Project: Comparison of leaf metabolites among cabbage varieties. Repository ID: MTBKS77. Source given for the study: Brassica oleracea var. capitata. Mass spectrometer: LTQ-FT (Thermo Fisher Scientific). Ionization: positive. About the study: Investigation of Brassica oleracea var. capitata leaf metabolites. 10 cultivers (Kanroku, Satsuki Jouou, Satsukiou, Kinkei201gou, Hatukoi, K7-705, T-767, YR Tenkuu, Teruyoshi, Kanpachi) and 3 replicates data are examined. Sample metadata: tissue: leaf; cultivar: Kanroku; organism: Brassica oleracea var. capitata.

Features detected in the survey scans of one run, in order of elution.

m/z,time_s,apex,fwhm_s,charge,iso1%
565.350,2565,1.7e4,48,-,-
767.487,2567,1.4e4,57,-,-
376.021,2567,1.3e4,17,-,-
378.018,2567,1.1e4,24,-,-
727.456,2567,9.1e3,11,-,-
579.365,2569,4.5e4,90,-,-
380.038,2569,1.7e4,17,-,-
609.238,2569,9.6e3,108,-,-
610.212,2569,8.1e3,17,-,-
710.484,2571,4.3e4,447,-,-
253.086,2571,1.7e4,8,-,-
327.271,2571,1.6e4,27,-,-
612.208,2571,1.1e4,17,-,-
727.329,2571,8.0e3,13,-,-
469.353,2573,4.6e4,67,-,-
266.232,2573,3.6e4,8,-,-
541.281,2573,3.3e4,49,-,-
522.355,2573,2.3e4,19,1,48
539.618,2573,1.3e4,15,-,-
696.468,2573,1.2e4,58,-,-
694.452,2573,1.1e4,79,-,-
669.449,2573,8.4e3,15,-,-
575.503,2573,6.8e3,17,-,-
308.000,2575,2.8e4,25,-,-
712.491,2575,1.1e4,52,-,-
745.465,2575,9.5e3,19,-,-
597.394,2575,8.2e3,19,-,-
541.615,2577,1.3e4,36,-,-
1139.577,2577,7.4e3,17,-,-
810.343,2577,7.1e3,13,-,-
1142.653,2577,4.9e3,9,-,-
608.267,2578,1.1e4,17,-,-
580.368,2580,1.8e4,32,-,-
545.944,2580,1.2e4,21,-,-
810.454,2580,9.3e3,21,-,-
605.381,2580,8.4e3,42,-,-
725.495,2582,1.5e4,21,-,-
612.288,2582,1.1e4,25,-,-
753.551,2582,1.1e4,17,-,-
1124.753,2582,1.0e4,17,-,-
754.539,2582,8.6e3,17,-,-
596.392,2584,2.3e4,53,-,-
851.548,2584,1.8e4,52,1,71
595.471,2586,1.0e4,42,-,-
1134.741,2586,9.2e3,8,-,-
554.155,2586,6.8e3,27,-,-
381.035,2588,4.3e4,21,-,-
539.628,2588,1.3e4,33,-,-
715.454,2588,1.0e4,13,-,-
725.475,2588,5.2e3,15,-,-
389.112,2590,1.5e4,25,-,-
269.813,2590,1.3e4,17,-,-
237.187,2590,9.4e3,15,-,-
480.157,2592,2.3e4,48,-,-
380.038,2592,2.2e4,33,-,-
1104.707,2592,1.4e4,77,-,-
610.296,2592,1.3e4,11,-,-
540.927,2592,1.1e4,34,-,-
702.214,2592,8.3e3,27,-,-
758.499,2592,7.8e3,44,-,-
376.021,2594,1.1e4,23,-,-
1118.795,2594,7.0e3,32,-,-
327.271,2596,1.7e4,13,-,-
811.440,2596,1.1e4,46,-,-
198.185,2596,1.0e4,36,-,-
727.328,2596,8.4e3,48,-,-
382.038,2596,7.9e3,14,-,-
1120.656,2596,7.0e3,8,-,-
810.843,2596,6.8e3,17,-,-
378.018,2597,1.1e4,27,-,-
266.232,2600,3.5e4,52,-,-
1124.722,2600,2.0e4,15,-,-
1118.764,2601,1.3e4,47,-,-
741.470,2601,1.2e4,74,-,-
697.480,2603,1.1e4,36,-,-
540.623,2603,9.7e3,37,-,-
745.466,2603,9.4e3,35,-,-
1101.617,2605,1.6e4,133,-,-
379.029,2605,1.3e4,48,-,-
629.193,2605,7.5e3,19,-,-
621.271,2607,2.0e4,50,-,-
753.552,2607,1.4e4,35,-,-
707.479,2607,1.0e4,23,-,-
1139.577,2607,9.5e3,19,-,-
834.502,2607,8.3e3,45,-,-
709.510,2607,7.4e3,13,-,-
833.543,2607,6.8e3,19,-,-
726.470,2609,1.1e4,21,-,-
617.381,2609,7.3e3,21,-,-
469.353,2611,4.5e4,54,-,-
378.018,2611,9.6e3,29,-,-
1125.619,2613,9.1e3,16,-,-
782.570,2615,4.3e4,114,-,-
1134.746,2615,1.1e4,60,-,-
592.501,2615,1.1e4,31,-,-
574.491,2615,8.8e3,20,-,-
733.467,2615,7.6e3,8,-,-
266.234,2617,1.6e4,16,-,-
622.273,2617,8.9e3,16,-,-
376.021,2619,1.2e4,31,-,-
359.746,2619,1.1e4,20,-,-
810.956,2619,1.1e4,62,-,-
932.631,2621,4.0e4,106,-,-
249.206,2621,1.4e4,12,-,-
782.531,2621,1.1e4,31,-,-
545.943,2623,1.8e4,16,-,-
779.527,2623,1.0e4,37,-,-
609.270,2625,3.3e4,25,-,-
555.175,2625,1.4e4,41,-,-
470.357,2627,2.3e4,39,-,-
345.282,2627,1.3e4,79,-,-
709.496,2627,9.7e3,22,-,-
308.000,2629,2.9e4,33,-,-
933.635,2629,2.3e4,117,-,-
565.350,2629,1.6e4,31,-,-
311.994,2629,9.3e3,22,-,-
327.271,2631,1.9e4,62,-,-
852.561,2631,1.4e4,45,-,-
835.535,2633,3.1e4,269,-,-
591.498,2633,2.3e4,106,-,-
249.206,2633,1.4e4,12,-,-
376.022,2633,1.3e4,14,-,-
717.470,2633,1.1e4,13,-,-
725.475,2633,9.8e3,23,-,-
810.454,2633,8.7e3,31,-,-
376.052,2633,5.7e3,25,-,-
266.232,2634,2.5e4,8,-,-
253.086,2636,1.5e4,31,-,-
783.573,2638,2.3e4,123,-,-
671.464,2638,2.0e4,62,-,-
379.045,2640,1.2e4,25,-,-
1125.603,2640,9.4e3,23,-,-
266.232,2642,2.5e4,10,-,-
345.282,2642,1.5e4,21,-,-
810.939,2642,1.2e4,168,-,-
359.744,2642,1.0e4,13,-,-
237.187,2642,9.5e3,10,-,-
592.502,2644,1.3e4,46,-,-
1139.574,2644,7.8e3,16,-,-
631.395,2646,8.8e3,14,-,-
1142.658,2648,1.1e4,21,-,-
710.450,2648,8.9e3,21,-,-
381.028,2648,7.2e3,16,-,-
1125.757,2648,6.9e3,14,-,-
709.497,2650,1.1e4,29,-,-
811.903,2650,9.0e3,14,-,-
932.577,2650,8.2e3,49,-,-
469.354,2652,4.1e4,37,-,-
1123.716,2652,2.2e4,17,-,-
235.165,2652,1.1e4,45,-,-
381.035,2654,4.3e4,114,-,-
376.021,2654,1.5e4,18,-,-
249.206,2654,1.4e4,67,-,-
266.232,2656,3.3e4,25,-,-
915.606,2656,1.5e4,27,-,-
782.555,2656,9.0e3,18,-,-
379.048,2656,7.9e3,23,-,-
1119.768,2658,1.3e4,43,-,-
612.208,2658,1.1e4,52,-,-
308.000,2660,2.9e4,15,-,-
683.465,2660,1.3e4,43,-,-
669.449,2660,1.0e4,27,-,-
767.485,2660,9.6e3,27,-,-
541.616,2660,9.2e3,15,-,-
609.270,2662,3.0e4,64,-,-
380.028,2662,2.7e4,17,-,-
345.282,2662,1.7e4,19,-,-
573.488,2662,1.6e4,44,-,-
697.480,2662,1.3e4,50,-,-
591.366,2662,1.1e4,13,-,-
596.475,2662,1.1e4,48,-,-
540.927,2662,8.2e3,27,-,-
957.625,2662,7.9e3,12,-,-
378.018,2664,1.5e4,23,-,-
376.021,2665,1.5e4,23,-,-
1125.728,2665,7.3e3,31,-,-
377.047,2667,1.4e4,62,-,-
754.537,2667,1.3e4,27,-,-
701.476,2667,6.5e3,12,-,-
695.465,2669,2.8e4,396,-,-
380.039,2669,2.0e4,8,-,-
1495.812,2669,1.8e4,81,-,-
718.547,2669,1.2e4,44,-,-
954.669,2669,1.2e4,62,-,-
389.111,2669,1.1e4,46,-,-
598.491,2669,8.1e3,25,-,-
540.623,2669,7.7e3,45,-,-
1124.538,2669,7.4e3,23,-,-
956.565,2669,5.4e3,13,-,-
308.000,2671,3.0e4,31,-,-
309.997,2671,2.5e4,64,-,-
1140.573,2671,1.0e4,19,-,-
1102.631,2671,8.7e3,23,-,-
610.306,2671,8.3e3,89,-,-
711.489,2673,8.7e3,15,-,-
1126.730,2673,5.2e3,15,-,-
776.540,2675,4.7e4,60,1,32
236.180,2675,1.5e4,37,-,-
745.467,2675,1.0e4,45,-,-
613.459,2677,2.5e4,52,-,-
327.271,2677,2.1e4,12,-,-
480.157,2677,2.1e4,12,-,-
696.468,2677,1.5e4,31,-,-
345.282,2677,1.2e4,10,-,-
376.052,2677,9.5e3,31,-,-
757.527,2677,8.3e3,21,-,-
382.029,2679,2.6e4,25,-,-
960.575,2679,1.5e4,31,-,-
1118.764,2679,1.4e4,97,-,-
537.149,2679,1.2e4,10,-,-
235.165,2679,8.5e3,8,-,-
1118.793,2679,8.1e3,31,-,-
653.381,2681,1.4e4,83,-,-
613.494,2683,2.5e4,46,-,-
266.232,2683,2.5e4,14,-,-
613.504,2683,1.3e4,42,-,-
223.519,2683,1.2e4,14,-,-
753.552,2683,1.2e4,10,-,-
694.452,2683,1.1e4,39,-,-
609.238,2683,1.0e4,85,-,-
382.029,2685,3.0e4,14,-,-
654.509,2685,1.8e4,50,-,-
496.257,2685,1.4e4,21,-,-
955.673,2685,7.7e3,39,-,-
480.157,2687,2.0e4,42,-,-
954.645,2687,1.7e4,75,1,74
376.021,2687,1.6e4,12,-,-
613.440,2687,9.2e3,33,-,-
309.997,2689,2.0e4,25,-,-
1121.732,2689,1.8e4,35,-,-
775.496,2689,1.6e4,50,-,-
267.172,2689,1.5e4,10,-,-
640.287,2689,8.7e3,10,-,-
709.511,2689,8.4e3,58,-,-
702.215,2689,6.5e3,16,-,-
954.558,2691,4.1e4,60,1,58
613.472,2691,1.8e4,50,-,-
253.086,2691,1.2e4,23,-,-
658.416,2691,1.2e4,19,-,-
726.377,2691,1.1e4,25,-,-
614.461,2691,9.2e3,48,-,-
614.498,2691,8.8e3,16,-,-
727.327,2691,8.3e3,27,-,-
700.491,2691,5.1e3,19,-,-
380.040,2693,2.1e4,14,-,-
1279.707,2693,1.1e4,31,-,-
726.392,2693,9.5e3,70,-,-
767.487,2693,8.6e3,23,-,-
598.491,2693,8.3e3,15,-,-
959.570,2695,2.7e4,64,-,-
537.149,2695,1.6e4,11,-,-
595.472,2695,1.5e4,25,-,-
345.282,2695,1.3e4,17,-,-
540.594,2695,9.5e3,108,-,-
574.491,2695,8.5e3,15,-,-
776.498,2695,7.3e3,29,-,-
554.156,2695,6.9e3,23,-,-
775.520,2696,1.9e4,13,-,-
1278.708,2696,1.4e4,17,2,105
833.500,2696,1.2e4,15,-,-
937.567,2696,1.1e4,27,-,-
311.994,2696,7.7e3,23,-,-
266.232,2698,2.6e4,17,-,-
669.450,2698,1.1e4,27,-,-
463.130,2700,2.6e4,197,-,-
378.018,2700,1.4e4,29,-,-
812.420,2700,9.2e3,15,-,-
1101.633,2702,1.3e4,43,-,-
610.296,2702,1.3e4,27,-,-
1118.795,2702,6.2e3,23,-,-
810.843,2702,6.0e3,19,-,-
382.029,2704,3.4e4,21,-,-
1495.827,2704,1.5e4,41,-,-
1102.774,2704,9.8e3,27,-,-
716.598,2704,6.3e3,19,-,-
308.000,2706,2.7e4,47,-,-
709.496,2706,1.1e4,13,-,-
235.165,2706,1.0e4,38,-,-
1219.780,2708,1.4e4,100,-,-
1134.745,2708,1.3e4,66,-,-
756.573,2708,6.5e3,10,-,-
382.035,2708,5.5e3,19,-,-
1125.617,2710,1.3e4,39,-,-
726.476,2710,6.4e3,11,-,-
954.510,2710,5.3e3,10,-,-
309.997,2712,2.4e4,8,-,-
597.487,2712,2.0e4,81,-,-
376.022,2712,2.0e4,35,-,-
1123.534,2712,1.0e4,46,-,-
224.186,2712,8.6e3,29,-,-
717.471,2714,1.4e4,27,-,-
1139.568,2714,1.3e4,46,-,-
694.453,2714,1.2e4,17,-,-
469.338,2714,6.8e3,25,-,-
376.126,2714,5.8e3,12,-,-
266.232,2718,2.5e4,17,-,-
718.574,2718,1.3e4,48,-,-
645.412,2718,1.1e4,31,-,-
717.540,2718,7.1e3,10,-,-
382.029,2719,2.7e4,10,-,-
856.505,2719,1.2e4,20,-,-
617.382,2719,9.8e3,21,-,-
1317.758,2719,8.9e3,19,-,-
469.353,2721,4.0e4,87,-,-
249.206,2721,1.5e4,47,-,-
716.584,2721,1.1e4,19,-,-
269.813,2721,9.5e3,27,-,-
708.436,2721,6.7e3,16,-,-
1119.800,2721,6.4e3,21,-,-
327.271,2723,2.6e4,69,-,-
756.516,2723,1.6e4,85,-,-
617.514,2723,1.2e4,75,-,-
758.497,2723,1.1e4,70,-,-
754.539,2723,9.3e3,25,-,-
554.186,2723,7.3e3,12,-,-
1140.585,2723,6.3e3,14,-,-
1101.768,2725,9.3e3,68,-,-
757.542,2725,8.5e3,16,-,-
223.516,2725,8.2e3,18,-,-
716.534,2727,1.5e4,39,-,-
615.490,2727,1.4e4,27,-,-
697.481,2727,1.2e4,27,-,-
311.994,2729,9.3e3,14,-,-
1142.658,2729,8.9e3,25,-,-
343.266,2729,6.0e3,8,-,-
641.270,2731,1.5e4,112,-,-
715.454,2731,1.1e4,14,-,-
810.454,2731,9.2e3,81,-,-
495.114,2733,2.6e4,141,-,-
1065.636,2733,1.1e4,12,-,-
717.536,2733,7.7e3,12,-,-
1104.707,2735,1.1e4,22,-,-
833.475,2735,1.0e4,23,-,-
378.048,2735,9.8e3,37,-,-
726.469,2735,9.6e3,29,-,-
756.590,2735,5.2e3,18,-,-
309.997,2737,1.9e4,31,-,-
480.157,2737,1.9e4,41,-,-
1102.638,2737,1.0e4,35,-,-
235.165,2737,8.5e3,18,-,-
612.289,2737,8.4e3,19,-,-
775.495,2737,8.1e3,14,-,-
852.561,2739,1.2e4,62,-,-
359.747,2739,1.1e4,12,-,-
1139.693,2739,6.9e3,16,-,-
833.500,2739,6.1e3,18,-,-
345.282,2741,1.4e4,56,-,-
694.453,2741,1.1e4,19,-,-
716.584,2741,1.1e4,19,-,-
1146.753,2741,9.9e3,11,-,-
735.480,2741,7.3e3,13,-,-
726.391,2741,6.7e3,13,-,-
1125.606,2743,1.3e4,62,-,-
378.018,2743,1.2e4,15,-,-
1123.534,2743,1.2e4,25,1,69
540.621,2743,1.1e4,17,-,-
630.190,2743,1.0e4,15,-,-
716.553,2743,5.9e3,17,-,-
609.270,2745,2.6e4,22,-,-
266.232,2745,2.5e4,31,-,-
726.442,2745,1.1e4,8,-,-
669.449,2745,6.9e3,15,-,-
1101.616,2747,1.5e4,108,-,-
709.454,2747,9.6e3,15,-,-
540.929,2747,8.0e3,15,-,-
377.050,2747,6.3e3,10,-,-
1495.816,2749,1.7e4,129,-,-
605.381,2749,1.5e4,37,-,-
633.376,2749,1.3e4,104,-,-
376.051,2749,9.4e3,29,-,-
307.994,2749,6.7e3,8,-,-
541.281,2751,3.4e4,174,-,-
1124.722,2751,2.5e4,153,1,41
376.021,2751,1.9e4,17,-,-
1095.573,2751,1.5e4,31,1,64
391.284,2751,9.0e3,27,-,-
811.903,2751,8.0e3,25,-,-
709.510,2751,6.0e3,15,-,-
724.464,2751,5.3e3,19,-,-
377.047,2753,1.2e4,31,-,-
810.955,2753,7.3e3,67,-,-
235.165,2753,6.9e3,23,-,-
1139.731,2753,6.0e3,27,-,-
629.194,2754,1.5e4,37,-,-
711.487,2754,8.2e3,44,-,-
308.000,2756,3.2e4,13,-,-
1123.716,2756,3.1e4,21,-,-
756.539,2756,1.4e4,48,-,-
1102.635,2756,1.3e4,9,-,-
338.342,2756,1.1e4,21,-,-
1104.707,2756,1.1e4,8,-,-
1140.574,2756,1.0e4,56,-,-
1119.768,2756,8.3e3,11,-,-
710.471,2756,8.0e3,15,-,-
381.035,2758,3.8e4,17,-,-
382.029,2758,3.2e4,61,-,-
266.232,2758,2.3e4,9,-,-
653.381,2758,1.3e4,46,-,-
596.476,2758,7.0e3,23,-,-
469.353,2760,3.1e4,38,-,-
